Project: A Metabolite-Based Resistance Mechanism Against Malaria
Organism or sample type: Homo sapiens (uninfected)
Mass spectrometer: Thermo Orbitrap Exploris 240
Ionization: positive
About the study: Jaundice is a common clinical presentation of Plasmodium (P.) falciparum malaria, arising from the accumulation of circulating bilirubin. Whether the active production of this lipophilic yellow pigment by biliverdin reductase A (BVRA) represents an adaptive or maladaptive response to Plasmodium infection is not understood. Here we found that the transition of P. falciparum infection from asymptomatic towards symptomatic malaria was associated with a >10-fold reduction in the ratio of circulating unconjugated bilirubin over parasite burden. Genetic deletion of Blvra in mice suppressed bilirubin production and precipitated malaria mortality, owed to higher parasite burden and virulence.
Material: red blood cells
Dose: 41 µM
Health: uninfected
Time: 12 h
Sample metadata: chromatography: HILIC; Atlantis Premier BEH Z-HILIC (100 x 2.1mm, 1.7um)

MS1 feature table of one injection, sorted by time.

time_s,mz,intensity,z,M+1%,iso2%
436,64.0157,2.3e5,-,-,-
437,188.1279,5.6e5,-,-,-
437,240.1803,1.3e5,-,-,-
437,113.1072,4.2e5,-,-,-
437,139.1228,3.4e5,-,-,-
437,190.1435,1.3e5,-,-,-
438,84.9111,5.3e5,-,-,-
438,162.1159,3.2e5,-,-,-
438,83.0602,2.1e5,-,-,-
438,102.0912,1.4e5,-,-,-
438,117.1385,1.1e5,-,-,-
439,113.1073,4.2e5,-,-,-
439,86.9085,4.1e5,-,-,-
439,72.0807,3.3e5,1,5,-
439,115.1230,3.2e5,-,-,-
439,166.0860,1.0e5,-,-,-
439,217.1044,9.8e4,-,-,-
440,184.0942,4.5e5,1,10,-
440,130.1589,3.6e5,-,-,-
440,195.1227,3.0e5,-,-,-
440,200.0682,2.1e5,-,-,-
441,375.3213,8.3e4,1,28,-
441,393.3387,8.1e4,1,40,-
442,162.1088,5.0e5,1,4,5
442,162.1168,4.7e5,1,4,5
442,114.0912,1.2e5,-,-,-
442,143.1542,1.2e5,-,-,-
442,284.2065,1.1e5,1,15,-
442,494.8111,1.1e5,-,-,-
443,162.1069,2.3e5,-,-,-
443,184.1806,1.9e5,-,-,-
443,214.1436,1.1e5,1,17,51
443,116.1068,7.2e4,-,-,-
444,194.1174,4.8e5,-,-,-
444,174.1122,4.7e5,-,-,-
444,184.9853,2.9e5,1,7,-
444,182.1650,1.4e5,-,-,-
444,125.9376,1.3e5,-,-,-
444,76.0392,1.1e5,-,-,-
444,143.0814,7.4e4,-,-,-
445,115.1228,3.4e5,1,10,-
445,165.0579,1.3e5,-,-,-
445,157.1335,7.1e4,-,-,-
446,215.1388,4.1e5,1,14,-
446,189.1232,1.4e5,-,-,-
446,86.9086,8.6e4,-,-,-
447,305.1480,2.4e5,-,-,-
447,307.1434,9.2e4,-,-,-
447,127.9351,8.0e4,-,-,-
448,102.1276,1.9e5,-,-,-
448,184.1806,1.5e5,-,-,-
448,122.9239,8.1e4,-,-,-
449,203.2228,6.5e5,1,9,-
449,368.2194,1.5e5,1,20,-
450,246.0162,5.4e5,1,8,38
450,202.1436,3.8e5,1,14,-
450,246.1083,1.4e5,-,-,-
450,210.1963,7.2e4,-,-,-
450,233.0784,4.4e5,1,8,7
450,102.0912,3.6e5,-,-,-
450,85.0283,2.0e5,-,-,-
450,230.1517,1.9e5,-,-,-
450,323.2173,1.7e5,-,-,-
450,321.1308,1.5e5,1,25,-
450,347.1828,8.7e4,-,-,-
450,459.3077,7.7e4,-,-,-
450,336.7951,7.6e4,-,-,-
450,351.0716,7.6e4,-,-,-
451,277.1046,5.6e5,-,-,-
451,140.9947,4.4e5,-,-,-
451,284.0295,1.5e5,-,-,-
451,367.9907,1.3e5,-,-,-
451,201.0654,9.6e4,-,-,-
451,415.2816,8.2e4,-,-,-
451,168.8724,7.3e4,-,-,-
452,190.1436,3.7e5,1,10,-
453,188.1011,3.6e5,-,-,-
453,165.0544,1.6e5,-,-,-
453,156.0421,9.4e4,-,-,-
454,302.9877,1.2e5,-,-,-
455,257.9928,5.5e5,-,-,-
455,264.0128,1.0e5,-,-,-
456,60.3037,1.4e5,-,-,-
457,290.8332,9.7e4,-,-,-
457,222.9404,7.6e4,-,-,-
459,425.9152,1.4e5,-,-,-
460,300.0841,4.3e5,-,-,-
460,280.8183,2.0e5,-,-,-
460,338.0399,1.9e5,-,-,-
461,230.0787,5.8e5,-,-,-
461,341.9540,1.1e5,-,-,-
461,509.8764,9.7e4,-,-,-
461,259.9909,8.3e4,-,-,-
461,526.7567,2.0e5,-,-,-
461,282.8157,1.2e5,-,-,-
461,122.9193,1.1e5,-,-,-
461,528.7548,9.2e4,-,-,-
461,258.9959,7.4e4,-,-,-
461,837.0962,7.1e4,-,-,-
462,290.8555,4.8e5,-,-,-
462,274.8731,4.5e5,-,-,-
462,122.9213,4.3e5,-,-,-
462,182.0576,2.1e5,-,-,-
462,358.8343,2.1e5,-,-,-
462,144.1018,1.9e5,-,-,-
462,206.8908,1.9e5,-,-,-
462,377.8096,1.8e5,-,-,-
462,458.7483,1.2e5,-,-,-
462,610.7178,1.2e5,-,-,-
462,295.8464,9.1e4,-,-,-
462,206.8766,8.0e4,-,-,-
462,444.7936,7.6e4,-,-,-
463,290.8358,4.7e5,-,-,-
463,882.5720,2.3e5,-,-,-
463,206.8787,2.0e5,-,-,-
463,112.8956,2.0e5,-,-,-
463,290.8608,2.0e5,-,-,-
463,836.5947,1.8e5,-,-,-
463,881.5750,1.4e5,-,-,-
463,104.0705,1.2e5,-,-,-
463,296.8412,1.2e5,-,-,-
463,276.8711,1.2e5,-,-,-
463,166.9506,1.0e5,-,-,-
463,290.8286,1.0e5,-,-,-
463,69.8549,8.9e4,-,-,-
463,534.6994,8.3e4,-,-,-
464,378.8043,5.7e5,-,-,-
464,60.3038,5.4e5,-,-,-
464,798.6107,4.2e5,1,16,23
464,69.6329,1.9e5,-,-,-
464,292.8341,1.5e5,-,-,-
464,753.6326,1.2e5,1,74,26
464,448.7407,9.5e4,-,-,-
464,694.6793,8.2e4,-,-,-
464,360.8324,7.6e4,-,-,-
465,837.5940,2.9e5,-,-,-
465,442.7956,2.8e5,-,-,-
465,838.5930,2.6e5,1,43,-
465,60.5258,2.4e5,-,-,-
465,126.9206,2.4e5,-,-,-
465,752.6338,1.4e5,-,-,-
465,72.7122,1.4e5,-,-,-
465,78.9619,8.1e4,-,-,-
465,839.0941,7.7e4,2,143,-
465,292.8309,7.6e4,-,-,-
466,210.8819,5.1e5,-,-,-
466,114.8926,7.0e4,-,-,-
469,365.1568,7.6e4,-,-,-
470,321.1306,1.6e5,1,12,-
470,190.9117,1.1e5,-,-,-
470,459.3077,7.3e4,-,-,-
471,116.0704,3.5e5,-,-,-
471,214.0838,3.0e5,1,9,7
471,397.8132,7.6e4,-,-,-
472,132.1017,6.6e5,1,8,-
472,277.1044,4.9e5,1,11,7
472,233.0783,4.6e5,1,10,8
472,156.0420,1.4e5,-,-,-
472,203.1388,7.2e4,-,-,-
473,177.1312,5.8e5,1,3,-
473,232.8104,1.0e5,-,-,-
473,357.2397,7.4e4,1,23,-
473,289.1408,7.2e4,-,-,-
473,316.7716,7.0e4,-,-,-
474,130.1589,2.3e5,-,-,-
474,190.1435,1.7e5,1,14,-
474,103.0388,1.2e5,-,-,-
474,315.1565,8.0e4,1,20,-
475,162.1083,8.7e4,-,-,-
475,210.0888,8.1e4,-,-,-
476,266.1514,1.0e5,1,12,-
477,115.1228,3.1e5,-,-,-
477,145.1698,7.3e4,-,-,-
477,616.1757,7.0e4,-,-,-
478,194.1173,5.1e5,-,-,-
478,113.1072,4.5e5,-,-,-
478,166.0860,1.0e5,1,13,-
479,189.0521,1.8e5,-,-,-
479,202.1435,1.3e5,-,-,-
481,184.9853,2.7e5,-,-,-
481,258.8991,7.3e4,-,-,-
482,147.1684,1.4e5,-,-,-
482,129.1385,8.2e4,-,-,-
484,264.8442,8.1e4,-,-,-
485,115.1228,3.5e5,-,-,-
485,146.1174,9.3e4,-,-,-
485,198.0637,7.5e4,-,-,-
486,130.1588,3.2e5,1,11,-
486,166.0860,1.0e5,-,-,-
486,184.1806,2.0e5,-,-,-
486,117.1385,1.1e5,-,-,-
486,104.1068,7.0e4,-,-,-
487,270.0848,1.2e5,-,-,-
488,324.0774,2.4e5,1,15,8
488,279.1102,7.8e4,-,-,-
489,293.0629,6.3e5,1,9,8
489,260.1060,2.5e5,1,14,-
489,246.1081,8.3e4,-,-,-
490,231.1701,8.6e4,-,-,-
490,214.1047,7.8e4,-,-,-
